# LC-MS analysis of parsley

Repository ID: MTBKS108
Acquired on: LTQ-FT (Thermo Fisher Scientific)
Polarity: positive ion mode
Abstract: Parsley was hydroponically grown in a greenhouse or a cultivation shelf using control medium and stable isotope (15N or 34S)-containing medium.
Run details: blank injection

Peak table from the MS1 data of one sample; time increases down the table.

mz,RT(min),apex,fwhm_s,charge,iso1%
614.2867,14.74,5.7e3,16,-,-
279.1589,14.78,6.4e3,21,-,-
552.8932,14.86,6.2e3,21,-,-
391.2839,14.90,8.0e3,148,-,-
691.1188,14.90,7.3e3,35,-,-
614.3346,14.93,8.7e3,32,-,-
279.1589,14.93,5.8e3,11,-,-
614.3465,15.13,6.6e3,9,-,-
552.9118,15.13,5.9e3,32,-,-
614.3249,15.32,8.6e3,40,-,-
614.3048,15.43,6.9e3,16,-,-
552.8765,15.43,5.8e3,16,-,-
691.0894,15.43,5.7e3,12,-,-
552.8841,15.55,7.0e3,61,-,-
614.3137,15.67,8.1e3,47,-,-
691.1035,15.71,7.2e3,40,-,-
691.1176,15.79,6.7e3,14,-,-
552.8990,15.86,6.4e3,23,-,-
691.0803,16.02,6.3e3,12,-,-
552.8694,16.02,5.6e3,12,-,-
691.0644,16.22,6.7e3,19,-,-
552.8621,16.25,6.6e3,14,-,-
614.3105,16.49,6.1e3,28,-,-
614.3366,16.69,7.1e3,19,-,-
691.1081,16.88,7.2e3,33,-,-
552.8892,16.88,6.6e3,16,-,-
691.0922,17.04,6.4e3,14,-,-
614.2999,17.15,7.6e3,12,-,-
691.0834,17.15,5.9e3,14,-,-
614.3081,17.31,7.8e3,21,-,-
691.0965,17.31,6.4e3,23,-,-
552.8728,17.38,6.6e3,30,-,-
614.2889,17.42,5.5e3,14,-,-
691.0725,17.42,5.5e3,14,-,-
614.3168,17.54,8.4e3,54,-,-
552.8820,17.58,6.9e3,46,-,-
691.1064,17.58,6.5e3,47,-,-
552.8905,17.81,6.8e3,28,-,-
391.2839,17.97,5.2e3,49,-,-
614.3077,18.05,7.4e3,26,-,-
691.0945,18.12,6.9e3,37,-,-
614.2918,18.16,5.2e3,12,-,-
614.3013,18.32,8.4e3,12,-,-
691.0854,18.32,7.2e3,12,-,-
614.3258,18.40,7.4e3,40,-,-
691.1180,18.40,6.2e3,14,-,-
552.8957,18.44,6.0e3,30,-,-
691.0798,18.67,7.1e3,14,-,-
614.2949,18.71,8.4e3,12,-,-
552.8673,18.71,7.3e3,12,-,-
552.8856,18.90,6.0e3,16,-,-
552.8766,18.98,7.2e3,33,-,-
552.8903,19.06,6.9e3,24,-,-
614.2940,19.30,7.8e3,9,-,-
691.0780,19.30,6.6e3,7,-,-
552.8663,19.30,6.4e3,12,-,-
614.3154,19.37,8.1e3,52,-,-
552.8836,19.37,6.0e3,26,-,-
614.3385,19.49,5.9e3,14,-,-
552.8588,19.65,5.2e3,7,-,-
324.2068,19.76,1.5e4,477,1,22
691.1068,19.84,6.9e3,33,-,-
552.8837,19.92,7.0e3,9,-,-
614.3271,20.00,7.5e3,26,-,-
691.1186,20.12,6.5e3,28,-,-
614.2745,20.35,5.4e3,21,-,-
552.8710,20.43,6.4e3,12,-,-
614.3014,20.47,6.9e3,19,-,-
391.2838,20.47,5.8e3,23,-,-
691.0819,20.47,5.3e3,16,-,-
552.8802,20.59,6.5e3,68,-,-
691.0935,20.63,5.9e3,54,-,-
614.3098,20.66,8.0e3,54,-,-
552.8953,20.78,6.5e3,12,-,-
614.2969,21.05,7.3e3,19,-,-
552.8707,21.05,6.3e3,15,-,-
552.8720,21.30,5.5e3,9,-,-
614.3175,21.45,9.3e3,43,-,-
614.3362,21.73,7.5e3,24,-,-
552.9040,21.73,6.8e3,26,-,-
614.3286,21.93,6.9e3,33,-,-
552.8970,21.93,6.0e3,28,-,-
552.8882,22.00,6.9e3,31,-,-
691.1033,22.00,6.4e3,24,-,-
614.3070,22.59,6.1e3,16,-,-
614.2890,22.67,7.8e3,30,-,-
552.8593,22.67,6.6e3,21,-,-
614.2943,22.75,7.8e3,35,-,-
552.8654,22.75,6.9e3,51,-,-
552.8729,22.82,6.6e3,21,-,-
691.0946,22.86,6.2e3,16,-,-
552.8592,23.06,6.3e3,23,-,-
691.0664,23.06,6.2e3,19,-,-
614.2784,23.10,7.1e3,19,-,-
552.8522,23.10,6.0e3,19,-,-
552.8708,23.18,6.1e3,16,-,-
232.9800,23.18,5.6e3,96,-,-
614.3022,23.21,6.7e3,19,-,-
391.2839,23.25,6.2e3,176,1,37
552.8782,23.25,5.7e3,16,-,-
552.8509,23.41,6.5e3,7,-,-
691.0600,23.41,5.8e3,16,-,-
614.3117,23.56,7.5e3,16,-,-
232.9801,23.60,5.3e3,87,-,-
552.8538,23.68,5.9e3,26,-,-
691.0625,23.68,5.7e3,23,-,-
614.2879,23.80,6.8e3,23,-,-
324.2068,23.99,1.4e4,357,-,-
614.2911,24.03,7.5e3,33,-,-
274.0065,24.07,6.5e3,47,-,-
614.2992,24.11,7.4e3,35,-,-
691.0827,24.11,6.3e3,30,-,-
691.0744,24.15,6.6e3,28,-,-
552.8691,24.23,7.0e3,26,-,-
274.0064,24.34,6.1e3,16,1,13
691.0593,24.38,5.5e3,14,-,-
614.3182,24.46,7.3e3,19,-,-
552.8884,24.46,6.5e3,12,-,-
614.3281,24.50,5.6e3,7,-,-
274.0064,24.58,6.9e3,14,-,-
614.3124,24.70,9.1e3,23,-,-
552.8812,24.70,8.1e3,35,-,-
502.6235,24.70,5.5e3,14,-,-
552.8721,24.73,6.6e3,19,-,-
274.0064,24.77,7.1e3,11,-,-
391.2839,24.77,7.0e3,100,-,-
279.1589,24.81,5.3e3,25,-,-
691.1030,24.85,8.1e3,18,-,-
274.0064,24.89,7.4e3,12,-,-
552.8927,24.89,6.6e3,21,-,-
614.3070,24.96,6.9e3,16,-,-
691.0892,24.96,6.7e3,40,-,-
232.9800,25.08,5.7e3,81,-,-
691.0758,25.12,5.6e3,19,-,-
552.8606,25.12,5.3e3,16,-,-
552.8697,25.20,6.4e3,42,-,-
614.2989,25.24,7.5e3,19,-,-
691.1007,25.35,6.4e3,16,-,-
614.3130,25.43,8.1e3,35,-,-
552.8494,25.59,5.9e3,26,-,-
614.2801,25.67,7.7e3,16,-,-
691.0624,25.67,6.4e3,16,-,-
274.0065,25.70,8.6e3,58,-,-
691.0851,25.78,5.9e3,12,-,-
614.2878,25.94,6.8e3,19,-,-
614.3029,26.09,7.6e3,30,-,-
552.8763,26.09,7.0e3,42,-,-
691.0858,26.13,6.8e3,14,-,-
232.9801,26.24,5.3e3,39,-,-
614.3261,26.28,7.4e3,16,-,-
552.8974,26.28,6.2e3,23,-,-
614.3132,26.44,8.5e3,21,-,-
552.8879,26.44,7.5e3,14,-,-
691.1034,26.44,7.0e3,16,-,-
274.0065,26.47,8.3e3,32,-,-
552.8784,26.51,6.2e3,14,-,-
691.0956,26.51,6.1e3,12,-,-
614.2918,26.55,7.4e3,12,-,-
274.0063,26.67,8.0e3,18,-,-
552.9005,26.78,6.8e3,12,-,-
552.8962,26.82,7.2e3,28,-,-
614.2958,26.86,6.2e3,11,-,-
691.0793,26.86,5.5e3,11,-,-
274.0065,26.97,9.5e3,46,-,-
614.3209,26.97,7.8e3,30,-,-
552.8896,27.01,6.0e3,16,-,-
614.3100,27.09,7.5e3,14,-,-
691.0956,27.09,6.1e3,30,-,-
552.8768,27.13,5.2e3,23,-,-
614.2957,27.17,7.0e3,14,-,-
552.8667,27.17,6.2e3,37,-,-
552.8960,27.21,5.7e3,26,-,-
614.3222,27.25,7.2e3,14,-,-
691.0717,27.48,6.1e3,12,-,-
614.2955,27.52,6.8e3,9,-,-
274.0065,27.56,6.8e3,21,-,-
614.3127,27.60,7.1e3,21,-,-
552.8833,27.60,6.1e3,21,-,-
614.3325,27.71,7.1e3,14,-,-
691.1227,27.71,5.9e3,12,-,-
552.9032,27.71,5.4e3,16,-,-
614.2995,27.75,6.3e3,12,-,-
691.0840,27.75,5.6e3,16,-,-
614.3202,27.87,8.1e3,19,-,-
552.8896,27.87,6.9e3,19,-,-
274.0065,27.95,6.8e3,17,-,-
552.8997,27.99,7.6e3,12,-,-
691.1218,27.99,7.0e3,17,-,-
614.2894,28.06,6.9e3,15,-,-
552.8633,28.06,5.6e3,17,-,-
691.1073,28.19,6.4e3,29,-,-
614.3390,28.39,8.4e3,12,-,-
691.1311,28.39,6.8e3,21,-,-
502.6428,28.39,5.2e3,30,-,-
436.3417,28.43,6.3e3,487,-,-
614.3334,28.62,7.6e3,14,-,-
691.1244,28.62,6.4e3,19,-,-
552.9021,28.62,6.4e3,14,-,-
274.0065,28.74,5.9e3,30,-,-
552.8957,28.82,5.6e3,16,-,-
614.3192,28.93,7.7e3,26,-,-
552.8904,28.93,6.5e3,30,-,-
691.1091,28.97,6.4e3,42,-,-
274.0065,29.05,5.3e3,23,-,-
552.8725,29.17,6.1e3,23,-,-
691.0850,29.21,5.6e3,21,-,-
614.3175,29.32,7.1e3,14,-,-
502.6281,29.32,5.6e3,14,-,-
552.8874,29.32,5.6e3,14,-,-
614.3269,29.44,8.7e3,12,-,-
552.8948,29.44,7.5e3,19,-,-
552.8762,29.56,6.2e3,26,-,-
614.3069,29.67,7.4e3,58,-,-
552.8701,29.71,6.6e3,19,-,-
614.2893,29.71,6.1e3,21,-,-
691.0721,29.71,5.2e3,14,-,-
691.0871,29.79,6.2e3,26,-,-
324.2068,29.83,1.3e4,63,-,-
614.3004,29.83,7.4e3,26,-,-
691.1027,29.87,5.9e3,9,-,-
614.3280,29.94,7.2e3,14,-,-
552.8984,29.94,6.8e3,23,-,-
691.1173,29.94,6.4e3,21,-,-
552.8924,30.02,6.7e3,9,-,-
614.3469,30.10,6.8e3,9,-,-
552.9137,30.10,6.3e3,9,-,-
324.2068,30.21,1.2e4,209,-,-
614.3180,30.21,7.7e3,12,-,-
552.8884,30.21,7.0e3,12,-,-
614.3053,30.29,7.6e3,16,-,-
614.3099,30.33,5.4e3,14,-,-
691.0912,30.37,5.9e3,21,-,-
614.2957,30.49,7.8e3,30,-,-
552.8646,30.49,6.6e3,32,-,-
691.0796,30.49,6.3e3,30,-,-
614.3383,30.56,6.8e3,21,-,-
552.8778,30.72,6.5e3,21,-,-
614.3166,30.76,6.7e3,19,-,-
552.8875,30.76,5.9e3,19,-,-
691.1061,30.80,6.3e3,33,-,-
552.8959,30.83,6.0e3,28,-,-
614.3363,30.91,7.1e3,14,-,-
552.9044,30.91,6.2e3,12,-,-
691.1199,30.91,6.1e3,16,-,-
614.3150,31.07,7.3e3,16,-,-
614.3029,31.11,6.3e3,14,-,-
614.3366,31.26,7.1e3,25,-,-
552.9041,31.26,6.2e3,35,-,-
691.1308,31.26,5.6e3,12,-,-
614.3479,31.38,7.3e3,14,-,-
552.9153,31.38,6.4e3,16,-,-
691.1407,31.38,5.8e3,9,-,-
614.3545,31.41,7.2e3,23,-,-
614.3098,31.61,7.6e3,12,-,-
614.2976,31.72,5.9e3,9,-,-
552.8675,31.72,5.3e3,21,-,-
691.1066,31.80,6.5e3,30,-,-
552.8750,31.88,6.3e3,12,-,-
552.8953,32.07,7.4e3,16,-,-
614.3269,32.11,8.6e3,28,-,-
614.3170,32.23,7.0e3,19,-,-
614.3078,32.26,7.0e3,12,-,-
552.8819,32.26,6.6e3,16,-,-
691.0937,32.26,6.5e3,12,-,-
614.3281,32.46,9.0e3,16,-,-
552.8957,32.46,8.2e3,33,-,-
691.1166,32.46,7.4e3,16,-,-
614.3415,32.58,6.8e3,14,-,-
691.1320,32.58,5.5e3,14,-,-
552.8751,32.85,6.2e3,12,-,-
614.3066,32.96,7.1e3,28,-,-
552.8857,32.96,6.5e3,16,-,-
552.9098,33.12,6.0e3,19,-,-
614.3425,33.16,7.0e3,19,-,-
436.3418,33.35,5.3e3,385,-,-
552.9007,33.39,7.2e3,21,-,-
691.1196,33.43,7.1e3,34,-,-
614.3289,33.54,8.1e3,34,-,-
614.3510,33.66,8.5e3,18,-,-
552.9192,33.66,7.4e3,23,-,-
324.2068,33.77,1.3e4,44,1,16
614.3389,33.85,7.8e3,16,-,-
552.9110,33.88,6.3e3,21,-,-
614.3030,34.04,8.2e3,14,-,-
691.0883,34.04,7.2e3,12,-,-
552.8747,34.08,7.5e3,14,-,-
614.3143,34.12,7.8e3,16,-,-
691.1018,34.15,7.1e3,28,-,-
614.3344,34.31,8.4e3,21,-,-
552.9035,34.31,7.1e3,16,-,-
552.8857,34.35,7.6e3,12,-,-
324.2068,34.39,1.2e4,63,1,28
691.1261,34.39,6.7e3,23,-,-
614.3441,34.43,7.8e3,21,-,-
614.3378,34.74,9.1e3,12,-,-
614.3207,35.01,9.9e3,38,-,-
552.8900,35.01,8.7e3,14,-,-
691.1078,35.01,8.4e3,28,-,-
502.6272,35.01,5.7e3,38,-,-
552.8831,35.21,6.8e3,12,-,-
614.3365,35.25,6.0e3,7,-,-
691.1265,35.25,5.4e3,7,-,-
614.3269,35.29,7.8e3,16,-,-
391.2839,35.36,8.5e3,1006,1,25
614.3057,35.36,8.3e3,21,-,-
552.8768,35.36,7.4e3,23,-,-
614.2921,35.44,8.5e3,12,-,-
552.8653,35.44,7.4e3,9,-,-
691.0747,35.44,6.8e3,12,-,-
691.0918,35.52,6.8e3,18,-,-
614.3159,35.63,8.2e3,16,-,-
552.8858,35.63,7.5e3,16,-,-
691.1040,35.63,7.3e3,16,-,-
324.2068,35.67,1.2e4,32,-,-
691.0784,35.78,6.5e3,14,-,-
552.8680,35.78,6.1e3,21,-,-
614.2881,35.82,6.0e3,16,-,-
552.8786,35.86,8.7e3,25,-,-
691.0923,35.86,8.1e3,18,-,-
324.2068,36.01,1.3e4,44,-,-
614.3457,36.09,6.0e3,16,-,-
691.1379,36.09,5.4e3,9,-,-
614.3342,36.17,8.2e3,14,-,-
552.8942,36.25,7.5e3,25,-,-
691.1059,36.25,7.3e3,37,-,-
614.3086,36.36,6.8e3,16,-,-
691.0952,36.36,5.7e3,14,-,-
691.1201,36.52,7.0e3,18,-,-
614.3309,36.55,8.5e3,18,-,-
552.8981,36.55,7.2e3,18,-,-
552.8880,36.67,7.4e3,14,-,-
614.3309,36.82,7.2e3,32,-,-
552.9027,36.82,6.8e3,30,-,-
691.1246,36.82,6.4e3,18,-,-
614.3550,36.86,5.7e3,14,-,-
614.3410,37.09,8.8e3,39,-,-
691.1325,37.09,7.2e3,32,-,-
552.9150,37.09,7.1e3,32,-,-
324.2068,37.13,1.3e4,71,-,-
552.9067,37.28,7.4e3,9,-,-
691.1134,37.44,7.6e3,18,-,-
552.9112,37.52,7.5e3,9,-,-
614.3519,37.59,5.4e3,11,-,-
552.9192,37.59,5.3e3,16,-,-
324.2068,37.75,1.2e4,23,1,22
552.8894,37.78,8.0e3,18,-,-
552.9015,37.86,9.5e3,32,-,-
614.3450,37.94,7.0e3,11,-,-
691.1091,38.24,7.2e3,14,-,-
324.2068,38.28,1.2e4,16,-,-
614.3164,38.28,9.1e3,25,-,-
502.6250,38.28,5.5e3,57,-,-
614.3299,38.39,9.9e3,9,-,-
552.8997,38.39,8.6e3,9,-,-
502.6375,38.39,6.1e3,9,-,-
614.3086,38.43,8.1e3,16,-,-
691.0958,38.47,7.1e3,11,-,-
614.2994,38.51,5.2e3,16,-,-
324.2068,38.58,1.2e4,41,1,31
552.8948,38.66,8.3e3,23,-,-
502.6324,38.66,5.7e3,18,-,-
614.3433,38.70,5.9e3,11,-,-
552.9101,38.70,5.6e3,18,-,-
552.8854,38.77,6.7e3,16,-,-
614.2988,38.85,9.6e3,16,-,-
552.8704,38.85,8.4e3,9,-,-
691.0836,38.85,7.5e3,14,-,-
502.6120,38.85,5.5e3,18,-,-
614.3401,39.00,9.3e3,11,-,-
552.9060,39.00,8.2e3,18,-,-
614.3210,39.08,9.4e3,11,-,-
614.3355,39.15,7.9e3,11,-,-
691.1234,39.15,7.1e3,14,-,-
614.3085,39.19,9.3e3,18,-,-
552.8770,39.19,7.9e3,9,-,-
552.8935,39.23,8.0e3,27,-,-
324.2068,39.30,1.3e4,48,-,-
552.8848,39.30,7.1e3,43,-,-
552.8550,39.38,6.5e3,14,-,-
614.2873,39.42,8.0e3,11,-,-
691.0732,39.42,7.4e3,11,-,-
614.2698,39.46,8.5e3,12,-,-
552.8419,39.46,7.5e3,14,-,-
614.2963,39.53,8.3e3,7,-,-
691.0821,39.53,7.1e3,20,-,-
691.0683,39.57,7.2e3,21,-,-
552.8927,39.72,7.1e3,14,-,-
502.6172,39.80,5.8e3,29,-,-
691.0916,39.83,8.2e3,11,-,-
614.2911,39.91,1.0e4,9,-,-
552.8639,39.91,8.5e3,11,-,-
691.0710,39.95,8.3e3,16,-,-
502.6017,39.95,5.4e3,14,-,-
552.8731,40.13,9.3e3,29,-,-
614.3083,40.17,1.0e4,20,-,-
552.8843,40.17,8.9e3,20,-,-
691.0946,40.17,8.3e3,20,-,-
502.6183,40.17,6.0e3,20,-,-
614.3340,40.21,8.2e3,9,-,-
552.9016,40.21,7.3e3,13,-,-
